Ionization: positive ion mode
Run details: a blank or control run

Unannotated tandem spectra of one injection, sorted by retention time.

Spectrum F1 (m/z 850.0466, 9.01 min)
807.998:100 809.008:15 850.037:12 675.982:10 246.924:7 97.028:6 266.923:6 245.936:5 808.940:5 252.990:5 193.020:4 328.012:4 134.991:4 337.956:4 543.954:4 228.874:4 291.115:4 265.946:4 480.009:4 227.922:4 286.001:4 393.181:4 523.974:4 528.424:4 201.955:4 228.912:4 391.946:4 410.411:4 429.094:3 563.975:3 846.498:3 185.948:3 236.958:3 265.018:3 329.147:3 150.065:3

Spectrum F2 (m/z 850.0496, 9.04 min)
808.002:100 808.995:16 245.941:12 248.921:8 543.971:6 320.981:6 846.830:6 563.959:6 239.113:5 510.278:5 277.076:5 579.340:5 191.067:5 696.002:5 137.129:4 273.154:4 445.306:4 807.596:4 808.893:4 421.320:4 139.114:4 227.914:4 249.864:4 301.144:4 319.930:4 184.881:4 186.138:4 247.921:4 368.982:4 371.183:4 223.047:4 312.068:4 210.912:3 211.130:3 235.093:3 244.923:3

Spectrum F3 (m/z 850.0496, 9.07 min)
808.001:100 808.985:18 248.913:10 850.058:9 675.971:8 810.000:7 246.919:7 243.941:7 297.932:6 227.935:5 381.186:5 175.979:5 245.925:5 847.389:5 676.039:5 565.313:5 421.980:4 543.961:4 220.114:4 405.226:4 471.966:4 524.021:4 571.486:4 151.073:4 369.971:4 473.233:4 477.271:4 228.915:4 475.228:4 807.852:4 288.006:4 411.941:4 251.129:3 371.115:3 744.028:3 811.032:3

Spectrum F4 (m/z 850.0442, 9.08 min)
807.999:100 245.937:19 455.537:13 675.978:12 809.004:9 543.967:8 790.014:8 471.981:6 282.128:6 655.982:6 185.948:6 195.109:6 453.209:6 695.997:6 810.035:6 847.758:6 369.158:5 123.038:5 257.986:5 271.111:5 301.172:5 225.926:5 281.080:5 372.145:5 431.950:5 146.094:5 228.916:5 227.927:4 523.954:4 652.971:4 205.152:4 241.940:4 445.058:4 123.078:4 155.974:4 253.112:4

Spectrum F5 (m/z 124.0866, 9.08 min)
124.087:100 123.090:16 124.036:14 124.488:2

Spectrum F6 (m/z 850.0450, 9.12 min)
807.997:100 371.099:36 299.061:24 429.092:16 245.935:11 372.104:10 808.999:10 445.109:10 266.991:9 248.923:9 676.003:8 300.064:8 225.052:7 355.061:7 359.033:7 446.132:7 281.049:6 850.046:6 243.943:6 675.962:6 563.993:6 285.008:6 447.106:6 178.963:5 247.911:5 809.992:5 111.084:5 251.129:4 411.936:4 448.112:4 141.089:4 210.923:4 236.959:4 251.968:4 268.924:4 297.078:4

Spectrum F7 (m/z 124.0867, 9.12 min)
124.087:100 124.037:12 123.085:10 123.073:8 124.120:5 123.966:4

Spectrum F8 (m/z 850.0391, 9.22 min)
807.996:100 808.999:18 245.935:14 212.917:11 808.109:9 236.960:8 166.126:8 234.964:7 299.930:7 226.121:7 243.941:7 471.976:6 95.009:6 164.937:6 247.940:6 370.978:5 563.973:5 357.147:5 175.989:5 124.047:4 206.975:4 463.408:4 291.914:4 511.226:4 564.957:4 181.085:4 297.937:4 123.109:4 209.122:4 232.918:4 263.203:4 340.927:4 627.978:4 184.032:3 195.993:3 237.975:3

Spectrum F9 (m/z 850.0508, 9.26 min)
807.999:100 809.005:17 245.936:10 675.984:9 246.922:9 850.049:9 212.911:8 543.976:7 248.915:7 236.960:6 411.940:6 523.246:5 109.075:5 563.963:5 677.968:5 300.069:5 109.106:4 225.929:4 655.991:4 681.416:4 87.045:4 167.940:4 334.134:4 346.967:4 95.010:4 331.296:4 345.151:4 139.038:3 153.985:3 391.930:3 479.238:3 153.000:3 197.124:3 694.024:3 183.937:3 227.913:3

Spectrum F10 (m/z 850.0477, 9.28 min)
807.996:100 675.981:14 808.999:13 245.932:12 808.073:10 227.920:8 165.978:6 113.063:6 268.923:5 431.945:5 523.949:5 153.005:5 268.006:5 563.983:5 593.370:5 210.927:4 337.942:4 503.971:4 232.906:4 846.115:4 319.939:4 359.999:4 412.990:4 169.196:4 246.930:4 363.126:4 656.027:4 93.070:4 371.075:4 166.026:3 317.941:3 457.223:3 564.969:3 175.991:3 247.921:3 349.010:3

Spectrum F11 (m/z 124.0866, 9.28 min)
124.087:100 83.059:15

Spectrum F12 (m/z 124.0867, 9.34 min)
124.086:100 83.054:5

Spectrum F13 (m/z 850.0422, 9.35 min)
807.999:100 675.982:30 245.935:25 809.001:25 246.916:16 212.915:14 809.047:12 319.937:11 227.929:10 230.927:9 695.991:9 234.955:9 523.952:9 204.015:8 249.911:8 149.082:8 328.967:8 228.908:7 257.956:7 809.990:7 258.000:7 122.108:6 141.969:6 275.959:6 431.886:6 248.912:6 254.934:6 211.897:6 365.126:6 633.326:6 183.945:5 263.937:5 343.341:5 655.980:5 676.953:5 694.985:5

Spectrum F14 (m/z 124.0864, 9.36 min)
124.086:100 82.026:4

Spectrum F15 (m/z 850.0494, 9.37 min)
808.003:100 809.009:23 675.984:14 809.998:7 635.962:6 299.934:6 563.959:5 655.979:5 471.951:4 342.950:4 310.807:4 246.851:4 146.978:4 322.934:4 451.955:4 197.078:3 245.913:3 786.037:3 245.941:3 308.958:3 688.524:3 123.080:3 718.088:3 369.965:3 419.991:3 678.006:3 808.150:3 809.073:3 846.704:3 182.971:3 264.935:3 357.987:3 480.006:3 658.092:3 759.573:3 807.609:3

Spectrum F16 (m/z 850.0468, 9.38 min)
807.998:100 809.009:29 245.935:16 675.991:10 299.936:7 543.962:6 850.050:6 808.100:6 523.956:5 319.937:5 461.996:4 173.995:4 548.716:4 655.991:4 359.956:4 183.070:4 314.286:4 337.930:4 351.958:4 250.127:4 255.936:4 419.977:4 422.182:4 109.028:3 248.988:3 282.924:3 330.956:3 810.027:3 129.044:3 438.110:3 563.940:3 240.914:3 291.939:3 239.091:3 244.919:3 411.940:3

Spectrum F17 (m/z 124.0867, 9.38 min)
124.085:100 123.088:16 124.035:6

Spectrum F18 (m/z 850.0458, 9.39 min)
808.004:100 808.997:41 675.982:15 247.929:13 248.919:11 243.942:10 250.912:10 543.972:10 694.014:9 182.973:8 227.927:8 246.919:8 265.105:7 810.020:7 244.164:7 339.948:7 234.959:6 355.964:6 770.117:6 155.014:6 679.035:6 319.955:6 550.522:6 85.065:5 185.946:5 292.918:5 355.084:5 210.913:5 584.961:5 676.070:5 177.086:5 299.929:5 400.024:5 419.324:5 461.237:5 535.215:5

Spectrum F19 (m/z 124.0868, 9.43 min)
124.087:100 83.048:3

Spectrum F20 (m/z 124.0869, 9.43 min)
124.086:100 97.009:3

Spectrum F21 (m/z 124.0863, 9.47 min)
124.086:100 83.060:7

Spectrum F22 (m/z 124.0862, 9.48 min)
124.086:100 96.085:3

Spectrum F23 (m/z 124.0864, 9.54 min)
124.087:100 124.038:20 123.092:6 123.072:4

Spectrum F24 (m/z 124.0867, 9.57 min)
124.086:100 85.039:5

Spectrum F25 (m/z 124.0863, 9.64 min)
124.086:100 83.062:7

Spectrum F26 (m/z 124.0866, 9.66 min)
124.086:100 123.090:22 124.037:9 124.064:4

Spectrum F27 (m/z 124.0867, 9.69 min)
124.086:100 83.058:4

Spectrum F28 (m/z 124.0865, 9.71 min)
124.086:100 124.038:11 123.087:6 123.967:4

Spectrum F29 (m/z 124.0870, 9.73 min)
124.087:100 80.051:3

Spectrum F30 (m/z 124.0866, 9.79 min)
124.086:100 82.066:3

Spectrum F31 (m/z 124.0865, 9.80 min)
124.086:100 84.056:4

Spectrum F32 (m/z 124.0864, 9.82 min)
124.086:100 83.056:2

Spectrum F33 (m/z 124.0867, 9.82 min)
124.086:100 83.064:3

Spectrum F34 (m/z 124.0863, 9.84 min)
124.087:100 123.091:28 124.039:20 123.114:6 124.004:4

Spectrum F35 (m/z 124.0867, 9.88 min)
124.086:100 107.061:6

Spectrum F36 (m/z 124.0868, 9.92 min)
124.087:100 123.091:27 124.035:8 123.967:6 124.050:5 123.951:3

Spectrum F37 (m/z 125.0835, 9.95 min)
124.087:100 125.084:42 124.037:26 123.963:4

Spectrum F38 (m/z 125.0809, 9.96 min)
125.080:100 107.058:5

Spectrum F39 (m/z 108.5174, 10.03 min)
87.004:100 98.013:74 97.008:59 88.004:39 106.014:34 96.012:31 95.010:30 103.012:12 89.904:12 100.014:12 90.948:11 79.996:8 99.939:7

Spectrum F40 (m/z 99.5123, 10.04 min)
97.010:100 98.008:28 88.004:25 87.005:12 96.009:7 78.997:5 92.945:4 85.023:3 89.003:2

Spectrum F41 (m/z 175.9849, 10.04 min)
175.982:100 151.940:94 153.936:56 148.959:46 135.924:42 152.967:37 116.971:29 170.979:26 169.949:21 133.932:21 131.992:20 133.973:19 128.922:17 133.993:14 163.985:14 94.899:13 151.984:13 159.966:11 154.965:10 116.925:10 135.965:9 134.957:9 150.957:9 173.967:8 126.935:8 118.967:7 126.962:7 107.936:7 113.962:7 136.930:6 144.959:6 155.972:6 92.903:6 152.938:6 149.971:6 157.973:6

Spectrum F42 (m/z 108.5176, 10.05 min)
87.005:100 96.009:87 97.010:28 98.012:20 86.008:15 105.014:11 95.010:11 88.004:11 106.014:7 77.999:6 99.007:5 107.017:4
